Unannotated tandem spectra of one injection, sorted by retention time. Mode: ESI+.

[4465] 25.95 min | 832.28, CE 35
282.16 175
283.15 574
284.21 999
285.23 710
286.30 249
365.19 112
366.29 331
367.14 378
368.19 307
369.27 99
464.23 172
465.23 263
466.21 270
467.25 114

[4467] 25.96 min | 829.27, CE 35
281.16 127
282.17 426
283.23 866
284.23 999
285.23 630
286.19 163
365.15 183
366.14 394
367.18 396
368.17 253
463.33 126
464.19 234
465.17 295
466.18 206

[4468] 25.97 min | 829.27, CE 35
281.32 218
282.16 515
283.21 999
284.16 730
285.20 380
286.24 110
364.17 131
365.25 287
366.34 465
367.22 291
368.20 135
463.22 200
464.25 278
465.23 205

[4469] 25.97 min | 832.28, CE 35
282.15 143
283.23 664
284.23 999
285.21 817
286.28 253
365.35 96
366.17 291
367.21 528
368.24 321
369.30 106
464.42 182
465.27 369
466.22 312
467.28 143

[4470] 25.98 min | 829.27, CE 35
271.30 120
281.18 311
282.19 706
283.25 999
284.20 694
285.13 362
364.20 147
365.24 318
366.19 361
367.21 275
368.24 130
463.30 251
464.25 328
465.23 160

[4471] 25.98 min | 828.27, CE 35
280.22 165
281.25 520
282.18 886
283.23 999
284.17 585
285.16 214
364.23 280
365.23 413
366.17 329
367.16 300
462.29 152
463.24 271
464.24 217
465.30 205

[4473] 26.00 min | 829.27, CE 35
281.23 126
282.17 422
283.15 858
284.22 999
285.20 632
286.33 170
365.20 229
366.23 339
367.17 384
368.21 206
463.28 111
464.22 245
465.26 322
466.23 234

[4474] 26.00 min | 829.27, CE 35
281.27 168
282.16 519
283.14 996
284.19 999
285.20 560
364.38 119
365.18 277
366.15 446
367.16 443
368.22 175
463.26 120
464.31 410
465.24 230
466.22 136

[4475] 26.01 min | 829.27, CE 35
271.16 139
281.17 323
282.16 705
283.17 999
284.21 700
285.17 341
364.21 132
365.14 225
366.17 459
367.28 320
463.23 296
464.25 285
465.24 200
466.21 134

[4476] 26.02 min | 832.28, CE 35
272.26 72
282.24 149
283.15 528
284.21 999
285.23 733
286.28 259
364.99 79
366.06 229
367.17 434
368.13 348
464.13 124
465.23 219
466.25 263
467.24 199

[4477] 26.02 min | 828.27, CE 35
280.26 126
281.29 366
282.21 999
283.18 859
284.15 720
285.19 323
364.31 279
365.26 466
366.22 343
367.19 276
462.22 180
463.29 338
464.31 325
465.17 185

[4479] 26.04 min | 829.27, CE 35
281.22 127
282.30 483
283.15 755
284.15 999
285.18 647
286.27 189
365.27 234
366.25 433
367.16 350
368.17 193
463.26 107
464.25 267
465.22 290
466.23 183

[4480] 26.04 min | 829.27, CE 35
280.30 148
281.22 368
282.15 819
283.14 999
284.18 935
285.19 384
364.28 168
365.21 427
366.11 552
367.15 403
462.14 155
463.28 249
464.31 368
465.26 255

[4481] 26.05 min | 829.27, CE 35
281.31 156
282.28 448
283.19 730
284.22 999
285.23 455
286.23 137
365.13 211
366.17 393
367.20 389
368.25 228
463.31 190
464.24 250
465.21 304
466.28 173

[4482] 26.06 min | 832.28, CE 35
273.25 139
282.13 146
283.25 652
284.28 999
285.23 852
286.29 305
366.22 242
367.21 531
368.24 465
369.16 120
464.33 115
465.28 266
466.27 347
467.35 122

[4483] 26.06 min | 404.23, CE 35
264.21 39
265.18 25
282.09 61
283.23 40
299.29 23
300.23 22
361.35 53
370.32 56
371.06 200
388.16 219
389.03 999

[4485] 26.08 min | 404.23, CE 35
264.10 28
265.20 29
281.22 28
282.18 65
283.17 48
343.37 26
362.27 31
369.46 30
370.19 120
371.08 148
372.09 30
387.95 999
389.00 866
390.06 118

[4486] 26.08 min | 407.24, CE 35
247.02 29
265.16 52
283.14 83
284.11 44
300.32 30
301.21 50
353.95 26
361.37 34
362.32 81
363.26 29
371.91 284
388.38 40
389.42 469
390.05 999

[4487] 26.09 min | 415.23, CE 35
182.10 82
236.16 23
344.22 31
357.33 21
360.46 44
361.07 160
371.24 127
372.21 61
385.13 999
388.57 23
389.22 23
398.17 68
399.33 174
408.13 50

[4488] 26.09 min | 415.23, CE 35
291.36 110
309.27 99
342.11 109
353.06 291
359.91 999
370.21 110
371.16 479
383.49 147
388.31 92
391.92 95
397.21 143
398.23 554
399.29 105
407.21 118

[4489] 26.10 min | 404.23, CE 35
263.16 34
264.15 22
281.18 62
282.22 42
299.22 20
300.31 21
341.35 33
342.36 27
360.34 65
361.26 38
369.30 41
370.10 227
387.42 232
388.11 999

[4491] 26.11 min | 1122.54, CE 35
455.17 346
473.19 999
501.24 465
519.14 633
619.10 181
631.18 195
647.31 241
664.48 185
665.17 889
677.09 162
694.82 295
797.07 196
840.16 181
840.85 680

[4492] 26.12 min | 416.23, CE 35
310.86 59
342.20 140
352.42 66
353.27 163
358.79 95
359.99 999
370.39 79
371.19 336
380.13 89
384.27 73
397.31 145
398.32 523
399.42 89
406.97 65

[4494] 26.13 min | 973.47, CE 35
381.25 308
524.30 367
576.39 174
638.44 194
680.50 205
792.04 363
793.77 421
817.24 161
826.69 191
883.51 201
928.73 248
929.47 999
936.51 308
955.41 190

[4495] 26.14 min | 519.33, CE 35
437.43 62
439.03 111
439.64 81
454.51 64
455.26 325
456.15 175
457.27 156
473.16 872
474.23 132
483.17 197
486.19 60
487.28 75
500.71 307
501.36 999

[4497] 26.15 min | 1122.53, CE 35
455.31 375
473.20 999
501.22 409
519.01 631
618.98 226
631.16 204
647.35 204
665.03 913
677.07 200
694.86 259
796.95 229
840.43 453
841.11 370
972.63 207

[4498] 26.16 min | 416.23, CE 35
215.58 155
216.34 119
227.20 170
297.14 124
322.77 124
332.03 99
353.13 319
359.57 201
360.35 142
371.29 821
383.20 124
384.16 105
398.23 999
399.61 495

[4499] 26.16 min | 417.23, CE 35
182.15 72
204.05 21
235.92 38
343.00 36
344.21 23
360.51 39
361.14 95
385.14 999
399.09 75

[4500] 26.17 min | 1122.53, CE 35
433.89 362
519.14 270
627.40 292
647.14 840
666.99 297
706.62 270
808.90 490
822.21 346
878.07 280
879.21 508
880.14 574
891.30 999
990.09 327
991.14 958

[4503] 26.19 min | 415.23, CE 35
182.21 32
342.01 134
343.21 34
359.48 219
360.12 999
361.16 176
371.22 21
385.22 355
386.25 40
398.10 46
399.18 41

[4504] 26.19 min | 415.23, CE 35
169.20 968
314.41 999
342.02 935
347.73 900
356.05 575
360.20 605
371.41 931
372.44 500
383.15 917
384.35 799
388.18 450
395.06 735
398.10 803
399.10 868

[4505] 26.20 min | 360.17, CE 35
214.23 29
219.98 21
238.08 68
279.04 55
297.13 38
306.14 39
316.48 32
323.99 118
342.10 999
351.66 23

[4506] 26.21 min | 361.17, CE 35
239.21 50
307.20 24
325.04 168
343.02 999

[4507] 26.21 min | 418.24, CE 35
182.02 43
183.13 57
204.14 27
237.05 38
337.31 58
344.25 29
345.28 35
355.14 141
362.05 82
373.10 34
374.40 24
385.43 229
386.19 999
400.05 87

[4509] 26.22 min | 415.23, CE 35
342.10 108
359.98 999
361.08 116
385.21 167
398.17 36

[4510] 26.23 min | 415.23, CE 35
323.97 55
328.24 75
335.24 48
342.15 506
353.25 75
358.83 96
360.02 999
370.37 51
371.21 281
397.36 127
398.31 275
399.13 50
400.17 66
407.03 45

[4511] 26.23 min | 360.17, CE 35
239.60 102
251.32 104
271.55 171
278.34 159
297.23 113
310.09 201
315.03 214
318.38 192
319.10 133
324.08 146
341.85 999
342.48 358
343.17 179
345.08 332

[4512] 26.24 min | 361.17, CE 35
239.07 57
307.05 30
325.07 163
343.02 999

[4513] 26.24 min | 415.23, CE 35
211.11 119
290.58 154
326.23 124
344.28 110
359.00 460
366.19 154
369.17 288
370.25 532
371.35 386
372.63 113
390.74 113
397.20 999
398.27 246
399.07 112

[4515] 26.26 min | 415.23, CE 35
341.96 143
343.21 40
359.38 130
360.07 999
361.12 190
385.13 85
398.25 30

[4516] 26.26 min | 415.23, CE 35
144.30 242
199.16 283
237.99 323
253.11 458
266.23 542
302.54 475
343.10 542
353.56 496
360.12 449
363.11 307
371.30 834
372.56 701
389.42 269
398.36 999

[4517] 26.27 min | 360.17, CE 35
232.40 202
238.04 105
253.58 136
256.03 105
270.26 101
275.40 107
297.12 234
302.27 265
316.40 253
328.44 238
330.36 239
342.11 999
343.19 121
360.38 310

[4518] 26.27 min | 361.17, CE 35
239.25 57
307.22 24
325.04 201
343.06 999

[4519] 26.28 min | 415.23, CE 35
199.22 111
225.18 108
225.98 104
265.13 95
297.27 159
309.55 117
327.64 164
334.18 101
341.05 236
359.09 999
370.30 425
379.43 119
396.89 484
397.61 334

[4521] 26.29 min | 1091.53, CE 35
455.13 237
519.14 340
601.32 317
616.51 388
664.84 999
720.65 337
754.73 244
809.23 268
826.96 350
827.58 452
929.02 323
958.59 616
1071.40 310
1074.50 492

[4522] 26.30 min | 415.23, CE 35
182.13 49
236.05 50
325.21 30
342.54 73
343.23 311
360.39 162
361.05 999
367.29 34
370.46 25
371.22 24
372.17 59
385.19 882
398.41 41
399.10 266

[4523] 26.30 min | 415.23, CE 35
287.39 77
310.67 68
316.47 63
323.93 63
331.98 85
342.09 366
353.30 243
360.16 999
370.70 108
371.34 578
384.29 158
397.51 104
398.35 439
407.02 115

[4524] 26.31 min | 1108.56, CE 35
566.25 585
570.52 444
634.24 473
697.83 415
735.53 415
752.79 648
756.44 781
816.61 623
864.63 719
954.02 676
1048.69 417
1062.49 999
1079.95 441
1090.72 961

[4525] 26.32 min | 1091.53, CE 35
366.39 393
570.26 282
713.62 282
736.72 148
781.52 118
986.39 863
1006.90 155
1012.78 983
1042.56 999
1047.96 155

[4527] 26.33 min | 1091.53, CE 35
573.02 380
600.13 433
739.45 599
754.35 340
787.73 486
796.83 999
830.93 478
944.96 617
958.84 525
1057.18 579
1060.36 517
1063.68 383
1072.28 885
1073.22 573

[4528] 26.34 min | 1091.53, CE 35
521.46 221
735.73 628
755.54 286
812.54 233
813.55 999
816.55 782
820.98 94
871.55 285
960.12 689
1006.74 180
1063.93 652
1074.85 373

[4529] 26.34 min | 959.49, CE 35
353.09 459
451.44 524
685.95 384
733.28 999
757.53 405
791.72 487
914.50 703
929.25 535
941.56 677

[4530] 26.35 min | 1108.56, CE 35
343.17 128
639.81 396
655.21 245
659.01 336
724.56 117
864.67 106
901.78 117
932.75 504
996.78 999
1079.51 289
1082.04 407

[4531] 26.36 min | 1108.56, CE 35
433.23 472
514.80 376
661.85 484
682.58 420
877.86 441
942.69 999
1064.35 214
1065.54 133
1080.97 456

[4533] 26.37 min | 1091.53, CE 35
409.26 390
465.16 397
583.17 604
633.31 386
679.61 343
687.22 500
854.56 645
908.01 640
911.57 711
917.81 341
965.69 433
1006.13 999
1006.85 328
1045.65 405

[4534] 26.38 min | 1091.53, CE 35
340.28 248
427.45 640
575.70 999
639.14 913
729.74 549
746.55 341
754.55 451
804.27 405
825.55 500
837.39 388
949.47 352
980.07 209
981.00 285
1046.56 514

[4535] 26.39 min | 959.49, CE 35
356.20 324
426.54 420
507.61 142
555.40 180
566.19 316
580.62 939
643.58 243
713.29 343
757.44 209
758.70 852
913.41 420
914.74 463
921.37 438
940.91 999

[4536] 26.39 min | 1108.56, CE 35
518.26 170
608.09 250
823.63 168
926.24 184
930.94 724
950.48 205
976.54 190
1031.61 399
1046.51 222
1063.18 185
1064.02 999
1071.80 234
1074.38 227
1075.26 362

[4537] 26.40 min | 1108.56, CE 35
568.02 219
785.07 221
874.68 437
912.50 210
940.44 294
963.42 363
969.89 155
982.54 153
997.70 166
1047.49 214
1051.71 182
1064.48 999
1077.28 439
1090.33 213

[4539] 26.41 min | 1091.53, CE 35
473.13 467
519.13 700
664.95 999
680.95 496
812.92 377
862.58 528
927.96 553
959.11 389
1009.88 450
1015.48 407
1020.57 387
1044.70 448
1047.78 500
1071.51 637

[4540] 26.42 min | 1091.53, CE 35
462.70 291
668.04 931
716.59 262
727.92 660
754.59 655
828.35 345
886.33 999
910.64 558
911.41 321
924.79 329
1029.40 315
1041.03 407
1046.98 320
1074.02 781

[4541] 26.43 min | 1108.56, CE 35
451.16 529
655.64 586
704.44 958
809.47 507
825.55 497
844.69 637
971.74 468
985.24 877
993.58 620
1004.12 616
1046.45 469
1062.51 816
1063.69 999
1075.42 908

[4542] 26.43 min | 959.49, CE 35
413.27 249
422.49 191
641.82 247
723.51 215
726.74 436
776.91 177
790.52 376
871.45 188
895.57 236
915.63 398
917.96 307
927.40 518
940.79 376
941.50 999

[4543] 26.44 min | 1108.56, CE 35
383.39 580
398.33 482
455.49 350
619.02 385
772.52 470
802.61 712
919.23 645
947.64 521
1037.75 341
1057.95 556
1063.55 605
1072.28 325
1086.46 999
1091.29 601

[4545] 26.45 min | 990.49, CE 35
437.18 127
455.21 310
473.24 999
501.35 403
519.04 506
583.06 159
619.08 221
628.81 114
631.07 191
647.36 253
665.03 903
677.21 139
694.91 230
840.86 355

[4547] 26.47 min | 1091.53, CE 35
627.41 601
639.37 316
667.79 301
803.04 383
817.57 248
828.77 205
870.28 999
922.78 205
924.51 559
1046.21 325
1047.17 230
1055.63 267
1059.15 368
1073.19 800

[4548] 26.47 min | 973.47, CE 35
454.25 394
475.42 526
565.47 574
749.49 340
764.35 417
791.69 363
806.40 447
820.92 999
868.63 364
928.57 538
929.46 326
940.05 477
941.21 560
955.14 964

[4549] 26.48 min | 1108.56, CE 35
497.46 239
628.47 210
764.18 296
789.51 393
797.52 380
830.46 653
882.99 526
926.60 224
995.95 334
1040.50 999
1057.61 236
1063.22 531
1075.90 490
1090.70 308

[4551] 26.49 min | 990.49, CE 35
437.24 145
455.34 317
473.20 999
501.25 399
518.98 606
583.22 138
619.08 278
631.01 218
647.29 249
665.08 999
677.05 177
694.97 220
823.14 148
840.98 326

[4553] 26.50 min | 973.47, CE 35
340.23 164
624.39 203
766.66 189
827.10 280
857.45 224
899.65 296
911.44 695
919.67 240
928.88 304
929.80 256
937.40 520
940.39 187
942.42 437
954.74 999

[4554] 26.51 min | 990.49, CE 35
512.36 642
545.25 977
565.40 739
665.84 693
683.91 822
708.74 723
721.34 720
825.51 581
829.38 924
831.59 557
881.02 576
946.53 999
968.64 566
973.11 917

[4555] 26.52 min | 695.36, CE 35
271.25 142
473.30 237
519.07 153
547.39 312
548.44 233
597.51 153
649.54 175
650.62 453
651.53 151
659.27 248
662.32 399
663.39 600
676.45 332
677.27 999

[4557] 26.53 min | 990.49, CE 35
437.24 159
455.37 321
473.15 999
501.36 413
519.00 709
583.09 197
619.21 215
631.19 186
647.21 281
664.48 134
665.09 957
677.19 126
694.89 263
840.74 461

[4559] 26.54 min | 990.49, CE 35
583.24 186
665.09 189
707.38 308
708.43 347
713.46 260
720.53 236
857.43 262
945.40 294
946.59 999
947.74 260
958.07 184
959.13 212
972.85 528
974.13 255

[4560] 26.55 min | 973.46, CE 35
480.88 454
535.46 824
550.22 678
631.12 517
649.56 999
699.44 655
717.77 626
739.79 482
756.68 726
889.94 487
928.19 534
929.64 681
940.96 826
956.76 817

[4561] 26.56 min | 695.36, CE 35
547.41 145
548.46 127
549.37 125
556.08 131
597.67 163
649.51 144
650.59 347
651.42 189
659.28 207
661.77 250
662.56 540
663.38 291
676.42 247
677.38 999

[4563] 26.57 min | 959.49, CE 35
455.26 374
473.22 818
501.14 385
518.97 531
618.98 205
647.19 367
664.38 115
665.16 999
796.71 113
811.09 142
812.17 147
813.13 186
826.97 310
941.38 125

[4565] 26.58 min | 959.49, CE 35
551.09 256
625.45 484
754.38 545
765.21 442
831.85 427
869.45 745
892.07 278
915.64 999
917.33 338
927.94 692
929.12 292
935.28 625
942.82 460
950.61 436

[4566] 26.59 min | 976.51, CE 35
519.16 464
634.96 349
719.32 598
751.20 467
795.62 375
800.23 511
809.91 352
837.41 705
841.55 475
888.50 490
913.48 476
948.25 380
958.45 999
965.51 778

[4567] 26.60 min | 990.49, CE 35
703.34 377
704.57 466
705.51 454
706.47 761
707.62 190
708.37 136
709.49 550
710.55 585
711.60 926
712.55 426
850.84 999
851.69 460
945.67 93
957.12 92

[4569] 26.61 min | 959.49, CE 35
437.39 125
455.24 222
473.19 583
501.34 298
518.99 433
600.98 81
604.74 82
619.01 268
647.40 203
665.13 999
797.12 137
812.53 95
813.24 92
827.09 337

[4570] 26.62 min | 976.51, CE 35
455.24 410
665.08 392
673.46 390
699.44 481
794.38 717
807.22 599
812.30 552
830.67 999
833.12 511
930.61 448
931.42 969
932.82 400
958.61 993
959.27 414

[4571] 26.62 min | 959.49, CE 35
326.23 466
742.03 185
747.32 181
758.00 176
789.59 153
793.43 999
808.46 152
823.80 171
827.86 357
837.45 179
875.97 165
924.67 266
941.64 273
942.64 319

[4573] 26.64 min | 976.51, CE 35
281.22 481
392.10 421
567.45 246
609.50 329
614.12 215
658.25 210
661.84 528
815.37 396
905.67 280
914.10 223
915.93 296
945.26 904
958.35 248
959.47 999

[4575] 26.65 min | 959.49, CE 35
455.30 215
473.26 602
501.25 366
518.98 388
601.13 89
604.63 90
618.91 346
647.36 250
664.55 190
665.20 999
680.83 94
796.92 176
813.29 88
826.98 310

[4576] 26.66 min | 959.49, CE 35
480.99 348
641.55 577
665.32 346
749.56 518
807.52 360
839.25 692
882.25 999
896.81 369
914.69 945
915.61 337
929.43 984
941.90 637
942.74 281
944.43 739

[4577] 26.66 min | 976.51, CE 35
278.43 378
420.28 325
545.47 362
626.33 438
736.66 414
809.26 999
841.53 486
888.53 591
909.78 476
914.51 506
931.67 340
944.37 554
957.65 344
960.13 634

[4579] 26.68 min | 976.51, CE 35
277.46 321
578.37 440
719.93 460
827.84 429
831.72 556
856.68 740
901.08 434
931.31 405
932.49 999
940.78 528
947.12 375
954.90 329
959.32 541
960.00 304

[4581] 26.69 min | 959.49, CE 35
437.35 86
441.03 95
455.35 242
473.35 590
501.25 290
519.06 494
618.99 320
647.31 354
664.60 223
665.23 999
680.88 124
796.98 136
812.97 137
827.16 289

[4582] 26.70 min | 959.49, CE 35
389.27 230
555.41 262
591.85 241
617.02 363
632.14 369
673.29 428
724.58 266
791.57 233
856.36 337
914.54 529
915.38 536
928.33 452
942.42 999
949.99 390

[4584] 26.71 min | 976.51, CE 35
523.36 235
524.34 208
554.45 256
635.47 262
665.49 212
759.19 219
774.50 241
813.95 395
888.50 208
913.53 225
916.71 273
932.12 228
940.02 297
958.44 999

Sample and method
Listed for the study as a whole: Medicago truncatula, blank sample
Mass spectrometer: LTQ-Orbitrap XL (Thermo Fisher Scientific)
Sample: tissue: shoot; treatment: 13C-labeled; organism: Medicago truncatula; cultivar: Jemalong A17
Title: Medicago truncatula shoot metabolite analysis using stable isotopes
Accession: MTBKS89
